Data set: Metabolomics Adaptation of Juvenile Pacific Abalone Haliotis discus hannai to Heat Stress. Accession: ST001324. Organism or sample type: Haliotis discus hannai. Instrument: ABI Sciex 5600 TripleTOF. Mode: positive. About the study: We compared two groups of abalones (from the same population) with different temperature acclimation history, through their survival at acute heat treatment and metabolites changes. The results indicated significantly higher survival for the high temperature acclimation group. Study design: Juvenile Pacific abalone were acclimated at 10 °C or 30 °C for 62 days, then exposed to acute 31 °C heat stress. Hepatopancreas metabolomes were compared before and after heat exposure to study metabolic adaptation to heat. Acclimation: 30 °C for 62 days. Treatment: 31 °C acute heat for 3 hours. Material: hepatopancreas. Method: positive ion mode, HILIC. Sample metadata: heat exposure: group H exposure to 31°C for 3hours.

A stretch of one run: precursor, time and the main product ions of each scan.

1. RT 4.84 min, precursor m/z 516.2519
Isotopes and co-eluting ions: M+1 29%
516.249	100
514.657	1
498.226	1
472.257	2
471.310	3
455.229	1
453.333	7
435.327	2
354.245	1
337.225	1
336.222	1
244.209	1
202.065	1
107.052	1

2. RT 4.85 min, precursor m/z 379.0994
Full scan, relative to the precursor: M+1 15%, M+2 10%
363.123	100
282.068	2
264.064	2
259.076	2
217.068	14
199.078	2

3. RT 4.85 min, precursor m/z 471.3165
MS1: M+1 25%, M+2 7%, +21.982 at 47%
454.345	20
453.297	29
436.319	6
435.301	4
379.111	4
355.216	56
354.232	40
344.247	35
340.259	4
338.233	4
337.213	91
336.223	19
327.226	15
326.241	6
309.222	6
293.221	4
259.159	4
244.202	35
228.161	39
227.181	35
211.142	4
210.149	100
209.168	7
196.137	4
182.154	4
140.069	6
130.087	4
128.074	6
114.096	4
111.044	6
100.079	63
84.087	4

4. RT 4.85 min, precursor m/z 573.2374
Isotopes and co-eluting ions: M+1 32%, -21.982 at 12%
573.230	100
571.458	1
555.199	1
493.289	13
458.314	1
457.962	1
261.140	1
118.095	1

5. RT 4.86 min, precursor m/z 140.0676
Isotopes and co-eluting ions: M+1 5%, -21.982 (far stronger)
70.068	100

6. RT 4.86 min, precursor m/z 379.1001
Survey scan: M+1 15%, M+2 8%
379.097	100
334.157	3
333.145	5
322.187	5
320.077	3
318.099	2
305.160	2
302.073	2
301.111	2
297.108	2
284.049	2
282.136	3
280.124	3
278.175	3
276.079	2
271.015	2
270.074	2
265.162	2
264.055	10
263.184	2
263.051	3
259.950	2
259.080	2
252.918	2
250.152	2
249.082	2
203.039	5
199.062	5
198.060	3
194.080	3
175.119	3
144.015	3
134.066	3
118.092	3
116.071	3
70.063	3

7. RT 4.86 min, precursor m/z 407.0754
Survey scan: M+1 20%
407.074	31
389.213	46
379.100	100
363.137	13
362.240	13
361.158	15
345.168	13
343.156	13
338.145	13
333.163	13
294.161	15
292.065	15
291.060	13
290.190	15
289.164	13
284.115	13
277.082	13
274.906	13
273.157	13
266.181	13
263.108	13
262.104	13
256.117	13
250.977	13
248.242	13
246.147	15
245.075	13
244.215	13
223.059	15
204.032	15
202.059	15
199.068	15
157.031	15
118.089	15
113.035	31
86.101	15

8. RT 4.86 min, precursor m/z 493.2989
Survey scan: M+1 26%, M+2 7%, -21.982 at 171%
493.298	100
491.776	1
476.244	1
475.233	2
449.133	1
422.158	1
407.232	1
407.082	1
405.091	1
404.303	1
403.193	1
394.769	1
380.135	1
378.099	1
376.213	7
372.160	1
366.231	1
365.253	1
365.078	1
364.032	1
363.182	1
356.125	1
348.206	1
346.046	1
345.223	1
345.009	1
344.094	1
337.141	1
332.146	1
263.056	3
244.211	1
204.028	1
159.045	1
140.069	1
118.092	1
116.073	2

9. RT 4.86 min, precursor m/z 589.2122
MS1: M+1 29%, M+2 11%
589.207	100
493.301	8

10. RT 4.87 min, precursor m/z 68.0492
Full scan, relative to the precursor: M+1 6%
68.052	100
45.016	17
42.041	40
41.043	80
40.022	40

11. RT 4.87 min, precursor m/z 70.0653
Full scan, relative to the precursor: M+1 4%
70.068	100
68.053	11
54.036	1
53.041	2
44.052	2
43.058	11
42.037	4
41.042	9
40.919	1

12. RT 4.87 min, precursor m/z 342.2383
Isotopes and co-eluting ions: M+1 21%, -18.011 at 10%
227.177	72
209.166	38
116.071	15
100.115	100
83.087	4
70.068	6

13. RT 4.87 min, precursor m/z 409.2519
392.224	35
373.191	9
365.132	9
363.177	9
362.211	9
349.216	18
347.247	9
346.145	9
276.105	9
267.117	8
266.821	8
265.171	9
257.049	8
256.261	8
253.168	9
252.167	9
249.124	8
244.132	8
239.162	9
235.141	54
234.186	8
207.153	100
178.128	9
175.117	35
170.081	9
138.056	18
136.060	58
130.102	9
116.050	9
114.099	9
112.091	9
111.044	9
97.034	26
89.063	9
69.038	9
57.074	18

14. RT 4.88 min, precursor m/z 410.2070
410.207	100
393.227	5
392.169	3
366.188	3
357.110	2
351.062	3
350.220	2
349.012	2
348.248	2
343.922	2
317.172	2
312.187	2
305.224	2
297.099	2
295.244	2
295.046	3
293.053	2
290.106	2
288.054	2
278.121	2
269.177	2
266.188	3
265.095	3
264.174	2
236.142	8
235.141	3
209.107	3
208.151	3
207.151	3
191.983	3
176.121	3
175.115	8
130.105	3
118.075	3
116.071	3
104.109	5

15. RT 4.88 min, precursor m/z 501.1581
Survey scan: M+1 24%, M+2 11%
501.154	100
484.310	7
483.321	7
483.126	5
466.278	7
456.294	2
410.201	12
386.241	2
374.259	5
372.263	2
370.230	5
356.247	2
355.243	2
353.201	5
352.224	2
351.162	2
348.206	2
347.189	2
345.986	2
345.006	2
343.953	2
340.208	2
339.226	2
338.207	2
325.176	2
242.140	2
240.159	2
226.136	2
214.109	2
184.084	2
154.044	2
149.052	2
130.102	7
114.093	5
112.092	2
70.066	2

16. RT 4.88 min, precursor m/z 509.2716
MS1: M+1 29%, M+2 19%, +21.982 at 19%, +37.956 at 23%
509.268	100
507.671	1
501.327	2
501.147	5
491.240	1
483.302	1
473.146	1
448.261	1
447.250	1
420.730	1
419.264	1
416.266	1
412.253	1
409.217	1
407.252	1
400.098	1
394.186	1
393.255	1
392.194	1
391.081	1
389.083	1
386.255	1
386.051	1
385.148	1
384.291	1
384.046	1
383.873	1
381.152	1
379.269	1
346.130	1
279.020	1
263.104	1
185.071	1
157.041	1
128.071	1
70.068	1

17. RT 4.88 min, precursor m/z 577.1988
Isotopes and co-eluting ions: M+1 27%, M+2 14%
577.193	100
575.412	2
509.277	20
487.230	1
462.049	1
442.209	1
433.198	1
424.176	1
423.915	1
421.818	1
414.410	1
414.155	1
414.001	1
407.232	1
406.147	1
402.223	1
400.871	1
394.197	1
391.081	1
380.168	1
379.100	1
378.200	1
373.053	1
371.770	1
368.229	1
365.191	1
339.068	1
332.133	1
289.135	1
249.152	1
245.196	1
244.053	1
227.079	1
198.084	1
184.069	1
176.879	1

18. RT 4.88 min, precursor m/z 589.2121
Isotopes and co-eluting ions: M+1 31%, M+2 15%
587.359	16
577.197	100
390.115	11
267.076	11

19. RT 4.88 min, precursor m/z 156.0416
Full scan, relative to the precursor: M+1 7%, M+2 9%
139.040	29
138.082	33
130.070	29
112.060	100
110.078	33
109.087	29
103.059	29
100.063	29
98.004	33
96.972	29
93.050	29
91.060	29
83.033	29
82.052	33
81.039	29
79.055	29
75.074	29
72.084	67
70.036	67
60.052	29
57.075	29
56.054	29
55.045	33
43.022	33
40.966	67

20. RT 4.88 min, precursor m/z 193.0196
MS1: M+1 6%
193.022	81
162.971	26
149.031	3
147.016	3
144.961	7
134.009	3
121.002	37
119.993	100
118.985	4
116.971	4
106.953	3
104.970	87
102.955	21
100.939	3
90.917	4
73.031	26
59.052	3
55.022	3
45.035	14
43.019	4

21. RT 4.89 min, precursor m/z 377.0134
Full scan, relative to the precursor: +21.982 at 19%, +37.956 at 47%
362.219	2
359.131	2
262.125	2
260.178	2
256.965	2
245.213	5
244.211	2
237.126	2
219.124	2
218.102	2
215.083	2
196.956	7
176.873	7
156.039	2
141.094	2
136.064	100
127.038	5
119.041	2
118.090	7
115.094	2
114.107	5
101.072	2
97.029	7
72.083	2
70.066	2

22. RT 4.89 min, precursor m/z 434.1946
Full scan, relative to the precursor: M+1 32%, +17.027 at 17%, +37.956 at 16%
431.255	60
416.251	20
416.119	20
414.224	20
359.147	40
309.202	20
297.072	20
287.136	80
281.195	17
281.037	17
280.188	17
275.169	17
274.156	17
269.114	20
254.005	20
244.213	40
243.138	20
242.131	20
233.060	20
202.133	40
191.988	20
179.048	60
175.074	40
162.023	40
159.083	100
149.028	20
136.074	20
129.063	20
127.117	40
118.095	40
116.068	20
99.078	20
84.046	40
76.024	20
74.108	17
71.090	17

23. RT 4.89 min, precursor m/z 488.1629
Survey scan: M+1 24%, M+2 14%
488.158	100
471.307	21
444.254	11
443.286	21
434.249	11
434.132	11
429.096	11
426.254	21
420.042	11
389.920	11
373.278	11
372.252	11
371.209	11
355.216	11
354.213	11
342.237	9
340.213	9
339.130	9
337.223	11
336.014	11
331.160	11
292.007	11
287.139	21
285.083	11
261.147	11
244.191	11
244.002	11
229.117	11
228.169	11
227.175	11
210.149	21
176.875	11
161.134	21
159.092	11
118.089	21
116.074	11

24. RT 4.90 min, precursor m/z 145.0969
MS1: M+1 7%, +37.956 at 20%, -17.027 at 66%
128.084	2
111.047	16
100.084	28
86.063	100
83.053	6
82.071	7
73.063	2
69.038	4
67.058	2
62.931	2
60.059	16
58.069	5
57.074	29
55.058	5
44.017	38
43.057	11
41.044	5

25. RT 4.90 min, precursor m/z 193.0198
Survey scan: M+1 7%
193.022	73
162.975	20
144.961	6
121.000	36
119.993	100
116.971	3
106.947	3
104.968	75
102.955	23
100.939	2
90.917	2
73.031	23
55.020	3
45.037	4
43.019	3

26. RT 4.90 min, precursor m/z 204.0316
204.028	3
193.020	3
144.103	2
122.060	2
104.970	2
95.037	11
85.031	100
60.083	5

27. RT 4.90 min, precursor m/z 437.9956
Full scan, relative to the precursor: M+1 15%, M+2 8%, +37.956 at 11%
437.994	100
420.096	20
414.974	20
394.128	20
375.227	17
371.976	17
371.237	17
354.213	17
337.208	20
335.113	17
322.172	17
317.110	17
314.794	17
314.186	17
313.032	17
307.194	17
306.128	17
305.119	17
302.945	20
246.152	20
239.165	20
202.069	20
193.022	40
188.913	20
180.108	20
177.111	20
176.873	80
156.044	20
133.085	40
118.084	20
117.091	17
114.093	40
107.049	17
101.055	20
95.091	17
89.065	40

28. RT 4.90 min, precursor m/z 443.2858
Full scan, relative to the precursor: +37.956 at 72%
438.253	20
438.147	40
426.251	60
426.077	20
425.271	60
408.257	20
355.219	40
354.253	40
345.184	20
337.215	80
336.210	20
328.270	20
327.356	17
325.305	17
316.222	80
310.209	20
299.193	40
298.214	40
281.177	40
244.209	80
239.147	20
228.161	40
227.177	40
211.165	20
210.149	100
209.170	20
200.091	40
199.159	20
198.145	20
182.079	80
176.877	20
127.080	17
118.094	17
116.076	20
114.099	20
70.069	20

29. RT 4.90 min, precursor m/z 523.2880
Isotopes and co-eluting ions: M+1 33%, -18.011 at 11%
523.285	100
521.281	1
505.227	1
494.332	1
482.259	1
480.218	1
479.341	1
478.298	1
477.202	1
473.137	1
443.280	1
443.159	1
439.218	1
438.718	1
436.073	1
434.276	1
431.043	1
429.871	1
426.242	1
425.274	1
423.201	1
413.221	1
409.194	1
408.237	1
401.769	1
399.193	1
398.256	1
380.209	1
355.770	1
354.782	1
299.190	2
298.806	1
297.130	1
227.170	1
202.061	2
176.879	2

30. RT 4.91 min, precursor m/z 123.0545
108.072	43
107.066	43
106.081	43
105.047	43
95.066	43
94.074	43
93.055	43
85.930	43
82.072	43
81.050	100
80.055	50
79.058	43
78.040	43
77.040	43
49.009	43
45.066	43
44.063	50
43.059	100
42.038	100
40.965	100

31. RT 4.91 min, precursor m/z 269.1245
263.095	100
245.068	50
224.078	50
209.123	50
181.096	43
180.072	43
165.120	43
162.075	50
156.074	43
154.147	43
152.082	50
146.116	50
140.086	50
137.049	100
136.077	50
121.000	100
118.098	50
117.094	43
112.058	50
111.058	100
110.078	100
102.023	43
101.007	43
98.046	43
97.067	43
96.024	43
94.933	50
85.068	50
83.037	50
74.072	43
72.082	43
60.079	43
59.051	100
58.066	43
55.051	43
40.967	50

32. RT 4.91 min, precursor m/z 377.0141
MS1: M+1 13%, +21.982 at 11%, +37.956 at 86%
337.154	3
298.964	3
280.800	3
280.136	3
278.830	3
277.187	3
260.174	3
257.105	3
253.157	3
247.123	3
245.227	3
244.143	3
243.145	3
234.078	3
228.195	3
219.114	3
201.054	3
196.956	6
178.871	9
176.875	100
156.048	3
136.947	3
127.039	3
119.093	3
118.084	6
114.101	3
112.080	3
97.030	12
96.084	3
94.933	3
86.100	6
83.044	3
81.030	3
72.082	3
71.028	3
70.063	3

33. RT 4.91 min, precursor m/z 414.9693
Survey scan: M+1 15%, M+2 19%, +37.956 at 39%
414.971	100
400.210	33
397.172	33
371.957	33
316.080	29
314.787	33
313.181	29
302.943	33
298.192	29
298.064	29
297.923	29
293.007	29
282.179	29
272.113	29
269.223	29
268.133	29
244.169	33
230.913	33
209.093	33
204.100	33
202.065	33
191.977	33
188.950	67
178.879	67
176.883	100
160.909	33
157.047	33
156.041	33
138.061	29
127.038	29
116.071	29
97.066	29
95.065	29
87.047	29
71.069	29
60.055	29

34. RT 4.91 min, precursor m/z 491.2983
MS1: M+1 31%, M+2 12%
491.293	100
317.107	1
176.873	1
157.043	1

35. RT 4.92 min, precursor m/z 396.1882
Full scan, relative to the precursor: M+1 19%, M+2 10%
396.189	100
310.191	14
282.930	6
282.160	14
281.301	6
278.187	6
267.168	6
264.883	6
252.111	6
223.101	6
213.134	20
209.140	6
195.115	7
193.016	7
181.135	6
180.065	6
178.881	6
177.107	6
176.873	7
172.101	6
167.123	6
144.101	6
126.064	7
119.088	6
118.092	6
116.070	7
101.062	7
100.042	6
98.063	7
96.052	6
94.929	6
83.087	6
70.072	14
59.052	6
41.041	6
40.000	6

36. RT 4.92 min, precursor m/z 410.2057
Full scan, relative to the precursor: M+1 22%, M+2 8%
410.201	100
396.192	4
392.163	2
323.197	2
320.112	2
312.207	2
305.239	2
301.084	2
296.944	2
295.171	2
277.927	2
265.095	2
240.154	2
239.149	2
236.155	2
235.150	2
208.145	2
207.133	2
202.067	2
198.137	2
198.036	2
191.991	2
189.102	2
183.058	2
178.161	2
176.875	2
176.113	2
175.125	2
170.083	2
158.087	2
152.107	2
138.058	2
137.949	2
121.078	2
87.040	2
70.069	2

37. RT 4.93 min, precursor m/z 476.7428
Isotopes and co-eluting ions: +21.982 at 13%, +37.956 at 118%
459.093	9
410.204	32
410.048	4
393.238	4
389.982	4
385.022	4
372.922	4
371.031	4
370.757	13
363.951	4
360.226	4
352.995	4
349.182	4
348.138	4
340.148	4
333.189	4
331.051	4
318.886	4
316.792	13
314.789	38
300.953	4
298.168	4
281.059	4
280.946	4
280.141	4
278.818	4
266.075	4
236.882	4
235.094	4
220.909	4
178.884	13
176.877	100
148.108	4
136.078	4
127.053	4
116.083	4

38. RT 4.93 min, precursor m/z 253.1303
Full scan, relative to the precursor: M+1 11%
215.141	100
198.151	100
170.156	50
162.052	43
161.077	100
156.137	43
152.120	43
150.056	50
146.054	43
144.020	43
142.094	50
141.056	43
139.029	43
137.108	50
136.118	43
128.069	50
124.063	43
123.093	43
116.911	43
114.093	50
112.077	50
105.121	43
101.065	43
100.078	50
98.989	43
98.064	43
96.083	50
86.066	43
85.030	43
84.084	50
72.082	43
71.091	50
70.068	100
69.036	43
68.052	43
40.032	43

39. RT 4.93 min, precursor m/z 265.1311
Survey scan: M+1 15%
248.986	29
248.118	29
247.174	29
223.973	29
222.157	29
220.172	29
219.118	29
207.031	29
206.094	33
193.172	29
177.103	29
167.080	29
162.093	29
149.024	29
148.094	29
146.122	29
145.020	33
138.053	29
130.100	29
128.047	29
127.045	29
122.068	29
119.096	67
118.090	33
116.068	29
115.079	29
113.002	29
110.088	29
104.958	29
104.109	29
103.009	100
101.011	29
88.070	29
84.998	33
69.076	29
40.035	29

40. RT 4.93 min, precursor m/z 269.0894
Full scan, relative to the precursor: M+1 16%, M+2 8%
251.117	50
227.120	43
190.120	43
178.135	43
169.082	43
168.067	43
161.098	43
152.073	43
151.114	43
149.097	43
146.075	43
137.038	43
132.881	43
125.036	43
123.096	43
118.084	43
113.057	43
111.052	43
110.074	50
109.069	43
108.050	43
96.090	43
94.929	50
85.081	43
84.000	43
82.057	43
59.051	100
57.034	43
40.961	50
